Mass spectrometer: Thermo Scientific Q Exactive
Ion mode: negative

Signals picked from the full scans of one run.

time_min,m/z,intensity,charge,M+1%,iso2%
5.17,327.100,1.5e5,-,-,-
5.17,250.076,1.1e5,-,-,-
5.17,195.077,8.2e4,-,-,-
5.17,381.150,6.9e4,-,-,-
5.17,222.046,5.3e4,-,-,-
5.17,134.895,4.4e4,-,-,-
5.17,221.800,4.2e4,-,-,-
5.17,331.097,3.9e4,-,-,-
5.17,223.798,3.7e4,-,-,-
5.17,115.004,3.6e4,-,-,-
5.17,193.062,3.6e4,-,-,-
5.17,212.835,3.2e4,-,-,-
5.17,144.012,3.2e4,-,-,-
5.17,192.958,3.2e4,-,-,-
5.17,194.906,3.1e4,-,-,-
5.17,108.029,3.1e4,-,-,-
5.18,158.939,2.5e5,-,-,-
5.18,116.973,2.5e5,-,-,-
5.18,247.068,2.5e5,-,-,-
5.18,220.049,1.7e5,-,-,-
5.18,84.028,1.5e5,-,-,-
5.18,244.094,1.0e5,-,-,-
5.18,131.045,9.1e4,-,-,-
5.18,183.060,8.3e4,-,-,-
5.18,152.047,3.8e4,-,-,-
5.18,205.051,3.4e4,-,-,-
5.18,249.069,3.3e4,-,-,-
5.18,133.992,3.0e4,-,-,-
5.18,231.082,2.9e4,-,-,-
5.19,90.019,3.3e5,-,-,-
5.19,175.061,1.1e5,-,-,-
5.19,118.970,8.1e4,-,-,-
5.19,166.062,5.5e4,-,-,-
5.19,215.129,3.9e4,-,-,-
5.19,225.027,3.7e4,-,-,-
5.19,133.014,3.5e4,-,-,-
5.19,104.035,3.2e4,-,-,-
5.19,103.022,3.1e4,-,-,-
5.19,160.061,2.9e4,-,-,-
5.19,125.036,2.9e4,-,-,-
5.20,114.936,2.4e5,-,-,-
5.20,136.862,1.6e5,-,-,-
5.20,267.079,9.1e4,-,-,-
5.20,145.014,8.1e4,-,-,-
5.20,83.049,7.0e4,-,-,-
5.20,485.633,6.9e4,-,-,-
5.20,76.039,3.4e4,-,-,-
5.20,163.908,3.1e4,-,-,-
5.20,162.982,3.0e4,-,-,-
5.20,130.135,3.0e4,-,-,-
5.20,132.917,2.9e4,-,-,-
5.21,182.921,1.1e5,-,-,-
5.21,147.030,1.0e5,-,-,-
5.21,246.101,6.1e4,-,-,-
5.21,409.103,3.8e4,-,-,-
5.21,144.030,3.1e4,-,-,-
5.21,94.965,3.0e4,-,-,-
5.22,103.004,3.1e5,-,-,-
5.22,215.092,2.2e5,-,-,-
5.22,179.056,6.2e4,-,-,-
5.22,243.082,4.8e4,-,-,-
5.22,221.066,4.7e4,-,-,-
5.22,261.067,4.5e4,-,-,-
5.22,416.142,3.7e4,-,-,-
5.22,219.037,3.4e4,-,-,-
5.23,247.947,5.8e4,-,-,-
5.23,267.999,5.5e4,-,-,-
5.23,123.858,4.7e4,-,-,-
5.23,387.026,4.6e4,-,-,-
5.23,260.122,3.3e4,-,-,-
5.23,201.071,3.1e4,-,-,-
5.23,183.069,2.9e4,-,-,-
5.24,116.935,1.1e5,-,-,-
5.24,217.108,7.4e4,-,-,-
5.24,120.987,4.0e4,-,-,-
5.25,227.129,3.5e4,-,-,-
5.27,130.051,5.8e4,-,-,-
5.27,248.198,3.5e4,-,-,-
5.27,125.018,3.1e4,-,-,-
5.28,77.015,4.9e4,-,-,-
5.29,184.996,4.8e4,-,-,-
5.30,140.964,3.3e5,-,-,-
5.30,234.976,2.2e5,-,-,-
5.30,202.026,1.6e5,-,-,-
5.30,253.086,8.1e4,-,-,-
5.30,118.023,4.7e4,-,-,-
5.30,123.946,4.0e4,-,-,-
5.31,185.082,1.8e5,1,11,-
5.31,245.103,9.0e4,-,-,-
5.31,76.012,3.6e4,-,-,-
5.32,220.996,5.2e4,-,-,-
5.32,84.022,3.5e4,-,-,-
5.33,83.001,6.2e4,-,-,-
5.33,83.050,5.0e4,-,-,-
5.33,224.023,4.1e4,-,-,-
5.33,123.858,3.7e4,-,-,-
5.35,179.038,1.4e5,-,-,-
5.37,96.970,1.1e5,-,-,-
5.37,127.997,7.9e4,-,-,-
5.38,130.059,4.7e4,-,-,-
5.38,226.801,4.3e4,-,-,-
5.39,72.993,5.7e4,-,-,-
5.40,299.006,1.4e5,-,-,-
5.40,305.023,1.3e5,-,-,-
5.40,182.921,1.3e5,-,-,-
5.40,159.869,6.1e4,-,-,-
5.40,176.984,3.1e4,-,-,-
5.41,251.071,8.5e4,-,-,-
5.41,328.984,7.5e4,-,-,-
5.41,263.012,6.9e4,-,-,-
5.41,83.001,4.7e4,-,-,-
5.41,270.942,4.6e4,-,-,-
5.41,368.977,3.7e4,-,-,-
5.41,231.124,3.3e4,-,-,-
5.41,280.957,2.9e4,-,-,-
5.42,345.015,4.8e4,-,-,-
5.43,157.872,1.5e5,-,-,-
5.43,286.974,7.3e4,-,-,-
5.43,283.028,7.2e4,-,-,-
5.43,381.009,4.0e4,-,-,-
5.43,100.926,3.6e4,-,-,-
5.43,137.905,3.4e4,-,-,-
5.44,114.936,2.2e5,-,-,-
5.44,74.024,5.1e4,-,-,-
5.44,198.954,4.1e4,-,-,-
5.44,101.981,3.4e4,-,-,-
5.44,83.050,3.4e4,-,-,-
5.44,95.980,2.9e4,-,-,-
5.45,141.071,2.8e5,-,-,-
5.45,143.991,2.2e5,-,-,-
5.45,246.981,1.6e5,-,-,-
5.45,203.023,1.6e5,-,-,-
5.46,204.970,9.7e4,-,-,-
5.48,143.915,2.5e5,-,-,-
5.48,174.992,2.2e5,-,-,-
5.48,188.056,1.3e5,-,-,-
5.48,181.009,9.9e4,-,-,-
5.48,256.996,3.8e4,-,-,-
5.48,165.019,2.9e4,-,-,-
5.49,99.926,2.9e5,-,-,-
5.49,114.936,2.0e5,-,-,-
5.49,224.803,8.7e4,-,-,-
5.49,154.947,7.4e4,-,-,-
5.50,135.030,3.3e5,-,-,-
5.50,182.921,1.3e5,-,-,-
5.50,161.082,1.3e5,-,-,-
5.50,133.051,9.2e4,-,-,-
5.50,262.955,6.9e4,-,-,-
5.50,142.996,5.3e4,-,-,-
5.50,100.986,3.4e4,-,-,-
5.50,78.959,3.2e4,-,-,-
5.50,160.061,2.9e4,-,-,-
5.51,156.926,1.5e5,-,-,-
5.51,116.035,1.1e5,-,-,-
5.51,144.067,7.7e4,-,-,-
5.51,165.040,7.5e4,-,-,-
5.51,278.929,6.5e4,-,-,-
5.51,83.050,4.2e4,-,-,-
5.51,248.973,3.2e4,-,-,-
5.52,156.912,1.0e5,-,-,-
5.52,236.971,8.1e4,-,-,-
5.52,121.072,3.6e4,-,-,-
5.52,162.020,2.9e4,-,-,-
5.53,314.946,1.2e5,-,-,-
5.53,215.051,8.8e4,-,-,-
5.53,179.918,5.7e4,-,-,-
5.53,239.129,3.8e4,-,-,-
5.53,140.072,3.4e4,-,-,-
5.53,195.077,3.0e4,-,-,-
5.53,137.072,2.9e4,-,-,-
5.54,113.061,3.4e5,-,-,-
5.54,103.957,2.8e5,-,-,-
5.54,264.094,1.9e5,-,-,-
5.54,180.957,1.7e5,-,-,-
5.54,363.202,1.5e5,-,-,-
5.54,305.160,1.3e5,-,-,-
5.54,437.239,1.2e5,-,-,-
5.54,168.066,1.1e5,-,-,-
5.54,105.955,1.1e5,-,-,-
5.54,317.160,1.1e5,-,-,-
5.54,419.228,1.1e5,-,-,-
5.54,379.197,9.9e4,-,-,-
5.54,241.108,9.2e4,-,-,-
5.54,111.045,8.7e4,-,-,-
5.54,95.050,8.2e4,-,-,-
5.54,391.197,8.2e4,-,-,-
5.54,375.202,8.0e4,-,-,-
5.54,477.270,7.9e4,-,-,-
5.54,449.239,6.9e4,-,-,-
5.54,299.150,6.5e4,-,-,-
5.54,433.244,6.4e4,-,-,-
5.54,321.155,6.0e4,-,-,-
5.54,331.176,5.8e4,-,-,-
5.54,479.285,5.5e4,-,-,-
5.54,357.192,5.2e4,-,-,-
5.54,361.223,5.0e4,-,-,-
5.54,403.264,4.6e4,-,-,-
5.54,493.265,3.5e4,-,-,-
5.54,225.113,3.3e4,-,-,-
5.54,489.270,3.2e4,-,-,-
5.55,140.964,3.2e5,-,-,-
5.55,158.925,2.0e5,-,-,-
5.55,421.244,1.3e5,-,-,-
5.55,97.977,1.1e5,-,-,-
5.55,460.330,1.0e5,-,-,-
5.55,387.038,6.7e4,-,-,-
5.55,152.047,6.0e4,-,-,-
5.55,153.056,5.1e4,-,-,-
5.55,151.051,4.8e4,-,-,-
5.55,156.067,4.7e4,-,-,-
5.56,158.970,1.2e5,-,-,-
5.56,516.950,1.0e5,-,-,-
5.56,396.979,8.4e4,-,-,-
5.56,202.029,7.3e4,-,-,-
5.56,670.836,6.7e4,-,-,-
5.56,614.928,5.9e4,-,-,-
5.56,145.968,5.1e4,-,-,-
5.56,244.113,4.4e4,-,-,-
5.56,213.113,4.1e4,-,-,-
5.57,314.980,2.9e5,1,17,-
5.57,534.922,1.9e5,-,-,-
5.57,648.855,1.7e5,-,-,-
5.57,588.834,1.4e5,-,-,-
5.57,239.997,1.2e5,-,-,-
5.57,786.785,9.0e4,-,-,-
5.57,882.763,8.6e4,-,-,-
5.57,454.899,7.6e4,-,-,-
5.57,604.865,7.4e4,-,-,-
5.57,980.739,6.8e4,-,-,-
5.57,687.813,5.9e4,-,-,-
5.57,388.912,4.7e4,-,-,-
5.57,454.925,4.2e4,-,-,-
5.58,454.918,2.5e5,-,-,-
5.58,352.731,1.5e5,-,-,-
5.58,114.980,9.9e4,-,-,-
5.58,728.878,8.9e4,-,-,-
5.58,650.852,6.9e4,-,-,-
5.58,507.891,5.1e4,-,-,-
5.58,450.612,4.9e4,-,-,-
5.59,744.852,3.1e5,-,-,-
5.59,354.924,1.3e5,-,-,-
5.59,258.964,8.7e4,-,-,-
5.59,240.952,8.0e4,-,-,-
5.59,494.956,7.9e4,-,-,-
5.59,172.985,6.0e4,-,-,-
5.59,99.047,5.9e4,-,-,-
5.59,826.854,5.1e4,-,-,-
5.60,356.941,3.0e5,-,-,-
5.60,550.878,2.5e5,-,-,-
5.60,686.811,2.4e5,-,-,-
5.60,630.902,2.3e5,1,9,39
5.60,452.901,2.3e5,-,-,-
5.60,410.909,2.2e5,-,-,-
5.60,312.932,2.1e5,-,-,-
5.60,784.787,1.7e5,-,-,-
5.60,134.943,1.5e5,-,-,-
5.60,746.850,1.5e5,-,-,-
5.60,97.977,1.4e5,-,-,-
5.60,552.894,1.4e5,-,-,-
5.60,510.933,1.4e5,-,-,-
5.60,688.809,1.3e5,-,-,-
5.60,842.829,1.1e5,-,-,-
5.60,219.006,1.1e5,-,-,-
5.60,338.929,1.1e5,-,-,-
5.60,352.735,8.5e4,-,-,-
5.60,650.871,8.1e4,-,-,-
5.60,436.906,7.8e4,-,-,-
5.60,590.831,7.4e4,-,-,-
5.60,328.900,5.9e4,-,-,-
5.60,355.919,5.7e4,-,-,-
5.60,453.896,5.7e4,-,-,-
5.60,606.862,4.8e4,-,-,-
5.61,353.157,1.5e5,-,-,-
5.61,508.886,1.3e5,-,-,-
5.61,392.880,1.2e5,-,-,-
5.61,490.856,1.0e5,-,-,-
5.61,552.876,7.4e4,-,-,-
5.61,844.827,7.0e4,-,-,-
5.61,940.804,6.2e4,-,-,-
5.61,414.955,5.5e4,-,-,-
5.61,451.228,5.3e4,-,-,-
5.61,394.935,5.2e4,-,-,-
5.62,506.888,3.2e5,-,-,-
5.62,418.974,1.7e5,-,-,-
5.62,392.937,1.4e5,-,-,-
5.62,254.836,9.7e4,-,-,-
5.62,490.914,8.3e4,-,-,-
5.62,884.762,5.4e4,-,-,-
5.62,632.880,4.2e4,-,-,-
5.63,412.957,2.2e5,-,-,-
5.63,299.002,1.9e5,-,-,-
5.63,240.992,1.4e5,-,-,-
5.63,294.903,1.3e5,-,-,-
5.63,114.980,6.6e4,-,-,-
5.63,572.859,6.0e4,-,-,-
5.63,608.910,5.9e4,-,-,-
5.63,139.976,5.7e4,-,-,-
5.63,311.937,5.5e4,-,-,-
5.63,417.249,4.7e4,-,-,-
5.63,332.953,3.8e4,-,-,-
5.64,294.960,9.1e4,-,-,-
5.64,520.351,4.0e4,-,-,-
5.64,225.113,3.9e4,-,-,-
5.65,140.964,3.4e5,-,-,-
5.65,101.061,5.7e4,-,-,-
5.65,534.904,3.5e4,-,-,-
5.66,477.270,1.1e5,-,-,-
5.66,433.244,9.9e4,-,-,-
5.66,150.056,8.7e4,-,-,-
5.66,331.176,7.9e4,-,-,-
5.66,142.051,4.8e4,-,-,-
5.66,447.260,4.5e4,-,-,-
5.66,283.155,4.2e4,-,-,-
5.66,187.001,4.0e4,-,-,-
5.66,535.290,3.7e4,-,-,-
5.66,134.036,2.9e4,-,-,-
5.66,103.957,3.0e5,-,-,-
5.66,205.989,1.3e5,-,-,-
5.66,437.239,1.2e5,-,-,-
5.66,419.229,1.2e5,-,-,-
5.66,273.134,9.2e4,-,-,-
5.66,82.041,7.6e4,-,-,-
5.66,403.233,7.5e4,-,-,-
5.66,346.260,7.3e4,-,-,-
5.66,182.955,7.0e4,-,-,-
5.66,405.213,6.9e4,-,-,-
5.66,301.166,6.0e4,-,-,-
5.66,319.176,5.8e4,-,-,-
5.66,139.076,5.7e4,-,-,-
5.66,377.218,5.7e4,-,-,-
5.66,235.121,5.5e4,-,-,-
5.66,153.092,5.3e4,-,-,-
5.66,451.255,5.3e4,-,-,-
5.66,553.322,5.1e4,-,-,-
5.66,493.265,5.0e4,-,-,-
5.66,359.207,4.9e4,-,-,-
5.66,195.102,4.9e4,-,-,-
5.66,435.259,4.7e4,-,-,-
5.66,333.192,4.4e4,-,-,-
5.66,127.076,4.4e4,-,-,-
5.66,551.306,4.3e4,-,-,-
5.66,511.275,4.1e4,-,-,-
5.66,475.254,4.0e4,-,-,-
5.66,489.270,3.9e4,-,-,-
5.66,186.017,3.9e4,-,-,-
5.66,419.265,3.6e4,-,-,-
5.66,345.155,3.5e4,-,-,-
5.66,239.129,3.2e4,-,-,-
5.66,565.322,3.2e4,-,-,-
5.66,162.019,3.1e4,-,-,-
5.67,159.965,2.9e5,-,-,-
5.67,216.028,2.4e5,-,-,-
5.67,97.066,2.0e5,-,-,-
5.67,363.202,2.0e5,-,-,-
5.67,99.045,1.7e5,-,-,-
5.67,379.197,1.7e5,-,-,-
5.67,150.002,1.5e5,-,-,-
5.67,317.160,1.4e5,-,-,-
5.67,259.118,1.4e5,-,-,-
5.67,168.066,1.3e5,-,-,-
5.67,265.075,1.3e5,-,-,-
5.67,305.160,1.3e5,-,-,-
5.67,88.040,1.3e5,-,-,-
5.67,333.155,1.1e5,-,-,-
5.67,224.165,1.1e5,-,-,-
5.67,375.202,1.1e5,-,-,-
5.67,299.150,1.0e5,-,-,-
5.67,215.051,1.0e5,-,-,-
5.67,391.197,9.9e4,-,-,-
5.67,352.213,9.7e4,-,-,-
5.67,111.045,9.2e4,-,-,-
5.67,241.108,9.1e4,-,-,-
5.67,137.061,8.7e4,-,-,-
5.67,361.187,8.4e4,-,-,-
5.67,95.050,7.7e4,-,-,-
5.67,357.192,7.4e4,-,-,-
5.67,335.171,7.3e4,-,-,-
5.67,495.280,7.3e4,-,-,-
5.67,321.155,7.2e4,-,-,-
5.67,449.239,7.2e4,-,-,-
5.67,187.097,6.8e4,-,-,-
5.67,373.186,6.7e4,-,-,-
5.67,221.155,6.4e4,-,-,-
5.67,415.234,6.4e4,-,-,-
5.67,215.092,6.2e4,-,-,-
5.67,347.171,6.2e4,-,-,-
5.67,203.092,6.1e4,-,-,-
5.67,144.067,6.1e4,-,-,-
5.67,233.103,6.1e4,-,-,-
5.67,277.129,6.0e4,-,-,-
5.67,461.275,5.8e4,-,-,-
5.67,345.192,5.8e4,-,-,-
5.67,217.108,5.7e4,-,-,-
5.67,491.285,5.7e4,-,-,-
5.67,431.228,5.6e4,-,-,-
5.67,393.213,5.6e4,-,-,-
5.67,435.223,5.5e4,-,-,-
5.67,535.312,5.4e4,-,-,-
5.67,291.145,5.3e4,-,-,-
5.67,387.202,5.2e4,-,-,-
